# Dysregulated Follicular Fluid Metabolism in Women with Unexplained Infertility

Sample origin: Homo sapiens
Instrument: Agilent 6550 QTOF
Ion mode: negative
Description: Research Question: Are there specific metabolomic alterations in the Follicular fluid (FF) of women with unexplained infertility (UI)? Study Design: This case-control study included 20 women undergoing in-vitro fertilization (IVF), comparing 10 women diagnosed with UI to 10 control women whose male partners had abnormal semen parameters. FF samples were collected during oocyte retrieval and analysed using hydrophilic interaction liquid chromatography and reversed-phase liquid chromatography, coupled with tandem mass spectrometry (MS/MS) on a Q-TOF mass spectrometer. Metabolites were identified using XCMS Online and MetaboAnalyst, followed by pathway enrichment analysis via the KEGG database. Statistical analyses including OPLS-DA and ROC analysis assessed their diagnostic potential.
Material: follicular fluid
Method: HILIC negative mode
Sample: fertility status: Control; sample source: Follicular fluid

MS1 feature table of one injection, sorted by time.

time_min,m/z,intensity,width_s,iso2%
18.04,216.8074,6.9e2,55,-
18.04,162.0179,6.6e2,91,-
18.08,216.9237,6.5e2,19,-
18.08,141.8680,5.9e2,31,-
18.12,264.7828,5.3e2,27,-
18.12,192.8726,4.2e2,10,-
18.12,202.8278,4.1e2,30,-
18.12,150.9809,4.1e2,22,-
18.12,232.8436,3.8e2,16,-
18.12,132.9932,3.6e2,14,-
18.12,288.8077,3.4e2,14,-
18.13,296.9067,4.8e2,12,-
18.16,208.8610,6.7e2,5,-
18.16,216.8072,5.4e2,32,-
18.16,316.8753,4.8e2,44,-
18.16,121.0283,4.7e2,29,-
18.16,204.8219,3.4e2,12,-
18.18,201.8329,7.2e2,11,-
18.18,260.9308,5.8e2,45,-
18.18,198.9184,4.5e2,9,-
18.20,193.0534,7.6e2,49,-
18.20,310.8800,7.3e2,33,-
18.20,177.0394,7.1e2,27,-
18.20,120.9365,5.8e2,26,-
18.20,151.9192,3.3e2,14,-
18.23,141.8894,1.0e3,125,-
18.23,234.9263,5.5e2,13,-
18.23,110.9074,4.5e2,66,-
18.23,316.8717,4.0e2,13,-
18.27,202.8041,5.3e2,24,-
18.27,258.7695,5.1e2,15,-
18.27,121.0269,4.4e2,64,-
18.27,337.9243,3.5e2,21,-
18.28,210.9481,8.6e2,30,-
18.28,177.0191,4.8e2,18,-
18.28,137.0248,4.2e2,19,-
18.28,198.9521,3.6e2,16,-
18.28,280.7924,3.6e2,18,-
18.28,218.9102,2.9e2,9,-
18.30,186.8702,1.1e3,114,-
18.32,152.9750,8.3e2,50,-
18.32,143.8815,4.9e2,17,-
18.32,216.9197,4.7e2,19,-
18.32,146.9863,3.8e2,13,-
18.32,264.8282,3.8e2,9,-
18.36,265.8489,4.1e2,12,-
18.36,248.0430,4.0e2,17,-
18.36,111.0077,4.0e2,22,-
18.39,182.9534,8.4e2,105,-
18.39,172.9568,8.1e2,56,-
18.39,156.9548,7.0e2,38,-
18.39,152.8821,4.8e2,45,-
18.39,116.9942,4.4e2,16,-
18.40,138.9167,5.1e2,15,-
18.40,127.0020,4.9e2,28,-
18.40,192.9905,3.8e2,12,-
18.44,232.8439,6.0e2,34,-
18.44,138.8681,5.9e2,34,-
18.44,220.9269,4.6e2,14,-
18.48,176.0410,1.2e3,11,-
18.48,306.9374,9.1e2,24,-
18.48,110.9085,4.3e2,14,-
18.49,246.9261,7.0e2,40,-
18.49,150.9819,5.7e2,41,-
18.49,190.8558,5.2e2,99,-
18.51,256.7672,5.9e2,37,-
18.51,250.8599,5.5e2,29,-
18.51,258.7658,4.8e2,56,-
18.51,330.9200,3.7e2,7,-
18.53,177.8452,4.1e2,11,-
18.53,286.8079,4.1e2,51,-
18.56,258.8182,8.8e2,32,-
18.56,113.0235,4.2e2,41,-
18.56,177.8425,3.6e2,13,-
18.57,202.8277,5.9e2,22,-
18.57,158.8913,5.9e2,32,-
18.57,156.9523,4.7e2,6,-
18.57,176.9345,3.6e2,21,-
18.59,256.9539,8.8e2,76,-
18.59,257.0676,6.5e2,28,-
18.59,123.0075,4.5e2,23,-
18.62,176.0407,1.0e3,10,-
18.62,148.9482,6.2e2,59,-
18.62,220.9859,3.7e2,21,-
18.66,112.9847,8.9e2,40,-
18.66,200.9194,5.9e2,32,-
18.66,125.0200,5.3e2,14,-
18.68,184.9484,1.2e3,29,-
18.68,217.8481,8.6e2,24,-
18.68,249.0358,7.8e2,25,-
18.68,220.9230,4.5e2,13,-
18.68,110.9045,4.1e2,16,-
18.70,178.8236,6.4e2,42,-
18.70,247.0045,6.0e2,7,-
18.70,110.9414,3.4e2,15,-
18.70,143.0239,2.8e2,14,-
18.73,176.0437,7.5e2,18,-
18.73,170.9871,4.9e2,18,-
18.73,194.8639,4.1e2,20,-
18.73,335.9278,3.8e2,12,-
18.78,256.8178,9.9e2,33,-
18.78,268.7989,5.7e2,17,-
18.78,280.7901,4.4e2,13,-
18.78,260.8153,3.3e2,11,-
18.79,152.9771,1.2e3,51,-
18.79,210.9460,8.7e2,21,-
18.79,204.8245,7.0e2,24,-
18.79,266.8015,5.3e2,13,-
18.79,127.0363,3.4e2,22,-
18.83,168.9474,9.3e2,44,-
18.83,234.9301,6.6e2,12,-
18.83,232.9236,5.6e2,41,-
18.83,136.9315,2.7e2,11,-
18.86,262.7795,6.4e2,8,-
18.86,143.8865,5.9e2,115,-
18.86,150.8868,5.2e2,62,-
18.86,131.8888,4.3e2,12,-
18.86,150.9460,3.8e2,25,-
18.87,150.8595,1.1e3,103,-
18.87,172.9563,8.5e2,24,-
18.87,270.7974,3.9e2,14,-
18.87,177.0171,3.7e2,12,-
18.87,236.8687,3.4e2,8,-
18.89,264.7802,5.9e2,53,-
18.89,220.9265,5.0e2,20,-
18.91,158.9506,9.1e2,52,-
18.91,262.7834,8.5e2,48,-
18.91,116.9240,6.9e2,14,-
18.91,170.9881,6.7e2,11,-
18.91,138.9179,6.5e2,18,-
18.91,190.8924,5.8e2,12,-
18.91,141.8684,5.4e2,11,-
18.91,120.9361,3.9e2,15,-
18.91,256.9862,2.9e2,9,-
18.92,170.9440,6.7e2,35,-
18.92,220.8088,5.6e2,18,-
18.92,257.0690,5.5e2,8,-
18.96,156.9535,7.2e2,19,-
18.96,254.7700,5.3e2,68,-
18.96,171.0187,3.5e2,26,-
18.97,180.9724,1.1e3,55,-
18.97,140.9165,5.5e2,117,-
18.97,268.7986,5.1e2,10,-
18.97,283.2624,4.6e2,39,-
18.97,146.9584,3.0e2,24,-
18.99,210.9996,4.0e2,7,-
18.99,134.9883,3.6e2,16,-
18.99,110.9071,3.4e2,9,-
19.02,230.9532,1.1e3,29,-
19.02,204.9557,5.7e2,25,-
19.02,137.0255,4.8e2,21,-
19.02,204.8266,4.7e2,10,-
19.02,265.8485,4.7e2,33,-
19.06,154.9732,8.1e2,40,-
19.06,288.8051,5.4e2,37,-
19.08,167.0191,8.8e2,6,-
19.08,218.9066,5.7e2,12,-
19.08,146.0237,5.0e2,49,-
19.08,278.9210,4.1e2,16,-
19.08,276.9185,2.8e2,6,-
19.10,316.8753,1.2e3,14,-
19.10,338.9044,9.0e2,16,-
19.10,275.9127,5.1e2,7,-
19.10,192.8848,4.5e2,16,-
19.10,244.9609,4.4e2,11,-
19.11,158.8915,6.2e2,14,-
19.11,337.9086,5.7e2,4,-
19.11,315.8325,5.3e2,12,-
19.11,177.8428,5.2e2,40,-
19.11,122.0234,2.6e2,10,-
19.13,263.8345,6.4e2,39,-
19.13,143.8659,4.9e2,35,-
19.13,137.0230,4.6e2,9,-
19.13,282.7881,4.3e2,9,-
19.13,164.9556,3.8e2,11,-
19.16,256.7745,9.9e2,10,-
19.16,159.8577,9.3e2,38,-
19.16,254.7784,7.1e2,25,-
19.16,179.8399,6.5e2,88,-
19.16,209.8325,6.0e2,23,-
19.16,298.8076,3.9e2,9,-
19.16,181.8376,3.6e2,17,-
19.18,266.8243,7.2e2,10,-
19.18,633.0876,5.1e2,16,-
19.18,264.8243,5.1e2,22,-
19.18,111.0077,3.0e2,14,-
19.19,166.9206,7.5e2,16,-
19.19,162.0190,7.0e2,38,-
19.19,342.7922,4.4e2,8,-
19.19,115.0029,3.9e2,16,-
19.19,145.0123,3.7e2,10,-
19.23,236.8729,6.6e2,11,-
19.23,141.8683,6.0e2,19,-
19.23,151.9196,4.0e2,8,-
19.24,215.8674,8.3e2,35,-
19.24,276.8797,5.3e2,17,-
19.24,343.0684,4.1e2,39,-
19.24,256.9542,3.7e2,14,-
19.24,358.8674,2.7e2,12,-
19.26,265.8237,1.1e3,11,-
19.26,627.0839,1.1e3,32,-
19.26,318.8716,1.0e3,14,-
19.26,132.0291,8.3e2,12,-
19.26,145.9293,7.5e2,23,-
19.26,290.8507,7.1e2,17,-
19.26,202.8013,6.5e2,54,-
19.26,633.0816,5.8e2,17,-
19.26,202.9233,5.8e2,10,-
19.26,612.1469,4.0e2,10,-
19.28,190.8911,6.9e2,17,-
19.28,135.9012,6.4e2,19,-
19.28,218.9054,6.4e2,16,-
19.28,334.8399,5.8e2,26,-
19.28,231.8649,4.9e2,13,-
19.28,352.8548,4.8e2,20,-
19.29,316.8271,9.4e2,11,-
19.29,266.8283,9.1e2,14,-
19.29,124.8899,7.5e2,19,-
19.29,268.8282,6.2e2,13,-
19.29,262.9209,4.8e2,9,-
19.29,236.9140,4.7e2,6,-
19.29,119.9145,4.0e2,27,-
19.29,254.8539,3.6e2,10,-
19.31,132.9455,5.0e2,33,-
19.33,256.7771,6.9e2,36,-
19.33,276.8828,6.7e2,6,-
19.33,280.7916,5.0e2,16,-
19.33,247.8578,4.2e2,15,-
19.33,196.9445,3.9e2,6,-
19.33,121.0281,3.8e2,22,-
19.33,244.9102,2.9e2,13,-
19.36,229.8727,5.9e2,32,-
19.36,255.2319,5.3e2,72,-
19.36,206.9714,4.5e2,15,-
19.36,192.8537,4.3e2,21,-
19.36,364.7757,4.2e2,9,-
19.37,168.9479,6.4e2,32,-
19.37,241.8882,4.4e2,7,-
19.37,189.8695,3.3e2,7,-
19.39,234.9151,7.3e2,16,-
19.39,146.9374,5.8e2,7,-
19.39,311.8817,5.7e2,40,-
19.39,170.9439,4.5e2,19,-
19.39,212.9612,4.0e2,23,-
19.39,170.9862,3.5e2,15,-
19.42,196.8940,6.0e2,15,-
19.42,246.0917,4.9e2,8,-
19.42,224.8340,4.8e2,14,-
19.42,566.1203,4.3e2,31,-
19.42,366.8471,3.9e2,25,-
19.42,203.0810,3.8e2,10,-
19.44,276.8264,9.1e2,11,-
19.44,326.8269,8.7e2,37,-
19.44,317.0976,8.1e2,54,-
19.44,135.9004,6.7e2,94,-
19.44,288.8073,4.1e2,6,-
19.44,185.8771,3.9e2,13,-
19.46,238.7547,1.1e3,69,-
19.46,187.8705,6.3e2,9,-
19.46,296.8771,6.0e2,17,-
19.46,212.8807,6.0e2,20,-
19.46,254.8880,5.8e2,8,-
19.46,292.9247,5.4e2,28,-
19.46,210.9477,5.2e2,10,-
19.46,247.8540,4.8e2,12,-
19.46,392.8017,3.4e2,18,-
19.47,133.0076,1.2e3,8,-
19.47,321.8056,7.5e2,24,-
19.47,210.8632,7.2e2,53,-
19.47,414.7947,6.6e2,23,-
19.47,412.7944,6.4e2,5,-
19.47,410.8067,5.7e2,37,-
19.47,224.8388,4.0e2,20,-
19.47,201.9353,2.5e2,14,-
19.49,172.8889,1.1e3,145,-
19.49,270.8644,9.2e2,27,-
19.49,225.8960,5.5e2,17,-
19.49,231.8643,5.1e2,5,-
19.49,163.0028,4.9e2,8,-
19.49,146.0240,3.1e2,20,-
19.51,234.8405,1.0e3,37,-
19.51,181.8961,5.2e2,33,-
19.51,280.7957,3.6e2,16,-
19.51,466.7989,3.5e2,7,-
19.51,238.9120,2.6e2,6,-
19.52,316.8284,1.1e3,13,-
19.52,472.8113,6.9e2,37,-
19.52,338.9023,6.5e2,33,-
19.52,246.0951,5.5e2,18,-
19.55,432.8156,5.7e2,17,-
19.55,210.9508,5.3e2,9,-
19.55,209.8303,5.2e2,10,-
19.55,220.8470,4.9e2,16,-
19.55,208.9162,4.9e2,27,-
19.55,342.7969,4.4e2,14,-
19.55,143.8651,4.3e2,11,-
19.55,358.8689,4.1e2,25,-
19.57,276.8812,8.9e2,24,-
19.57,365.0513,5.0e2,26,-
19.59,231.8622,6.0e2,64,-
19.59,128.8891,5.6e2,36,-
19.59,332.8439,5.1e2,34,-
19.62,145.9292,9.7e2,69,-
19.62,234.9113,9.4e2,55,-
19.62,225.8272,9.2e2,34,-
19.62,394.8437,7.0e2,41,-
19.62,414.7985,6.7e2,21,-
19.62,200.9423,5.5e2,21,-
19.62,258.8122,3.9e2,6,-
19.62,151.9203,3.8e2,14,-
19.62,241.8920,3.8e2,20,-
19.62,327.8233,3.6e2,10,-
19.64,350.7965,5.6e2,20,-
19.64,262.9186,5.1e2,24,-
19.64,334.8940,4.1e2,13,-
19.64,241.8885,4.1e2,10,-
19.64,392.8070,3.7e2,10,-
19.64,283.8297,3.6e2,8,-
19.64,396.8434,3.6e2,11,-
19.64,185.8776,2.8e2,6,-
19.65,207.9311,8.1e2,7,-
19.65,328.8253,7.4e2,71,-
19.65,350.7923,5.0e2,18,-
19.65,633.0847,5.0e2,34,-
19.65,196.8947,4.7e2,16,-
19.65,436.8415,3.7e2,8,-
19.67,261.8053,6.8e2,35,-
19.67,187.8700,5.9e2,46,-
19.67,394.8350,5.8e2,19,-
19.67,278.8645,5.3e2,10,-
19.67,612.1466,5.2e2,27,-
19.67,246.0910,4.6e2,10,-
19.67,283.8363,4.6e2,17,-
19.67,115.0029,4.6e2,15,-
19.67,443.8087,4.3e2,22,-
19.67,163.0025,4.3e2,6,-
19.67,137.0233,4.1e2,9,-
19.69,278.8212,1.2e3,81,-
19.69,247.8558,8.8e2,37,-
19.69,166.9234,8.2e2,13,-
19.69,209.0307,5.2e2,11,-
19.69,287.8057,5.0e2,36,-
19.69,224.8340,3.8e2,19,-
19.69,436.7815,3.7e2,7,-
19.69,235.8803,3.5e2,9,-
19.69,212.9618,3.3e2,11,-
19.70,270.8622,7.0e2,11,-
19.70,247.0388,5.8e2,16,-
19.72,256.8694,1.0e3,36,-
19.72,321.8061,8.6e2,33,-
19.72,306.0749,7.5e2,50,-
19.75,296.8307,9.8e2,23,-
19.75,160.9400,6.1e2,11,-
19.75,176.0445,3.4e2,12,-
19.77,190.8918,6.1e2,27,-
19.77,416.7868,4.4e2,14,-
19.77,178.9432,4.0e2,8,-
19.78,326.8211,6.7e2,8,-
19.78,354.7911,6.4e2,29,-
19.78,112.9841,6.3e2,44,-
19.78,436.8357,5.6e2,17,-
19.78,260.8892,4.9e2,16,-
19.78,209.8336,4.4e2,26,-
19.78,346.8415,3.1e2,12,-
19.82,356.8247,4.8e2,19,-
19.82,258.8121,4.3e2,15,-
19.82,127.0030,3.7e2,26,-
19.84,352.7953,7.4e2,24,-
19.84,255.2320,5.9e2,22,-
19.84,278.8692,5.7e2,8,-
19.84,238.9094,4.9e2,31,-
19.85,225.8284,9.9e2,18,-
19.85,404.7997,6.3e2,9,-
19.85,352.8561,6.1e2,18,-
19.85,432.8128,5.3e2,10,-
19.85,192.8867,5.2e2,40,-
19.85,202.8021,4.4e2,17,-
19.85,315.8310,4.1e2,5,-
19.85,247.0019,3.1e2,13,-
19.87,310.8813,7.3e2,21,-
19.87,352.8578,7.1e2,73,-
19.87,200.9202,6.0e2,46,-
19.87,256.8189,5.2e2,13,-
19.87,200.9403,4.3e2,8,-
19.87,201.9349,3.3e2,23,-
19.87,170.9454,2.8e2,14,-
19.89,132.9961,9.0e2,8,-
19.89,212.8849,7.1e2,19,-
19.89,184.9455,5.5e2,63,-
19.89,160.9358,4.6e2,8,-
19.89,210.9497,3.3e2,16,-
19.90,414.7911,7.8e2,8,-
19.90,218.9030,7.6e2,46,-
19.90,166.9224,7.3e2,37,-
19.90,390.8166,6.4e2,41,-
19.90,286.8399,5.6e2,16,-
19.90,258.8701,4.9e2,13,-
19.90,220.8495,4.1e2,11,-
19.90,290.8028,3.8e2,16,-
19.90,466.8001,3.8e2,23,-
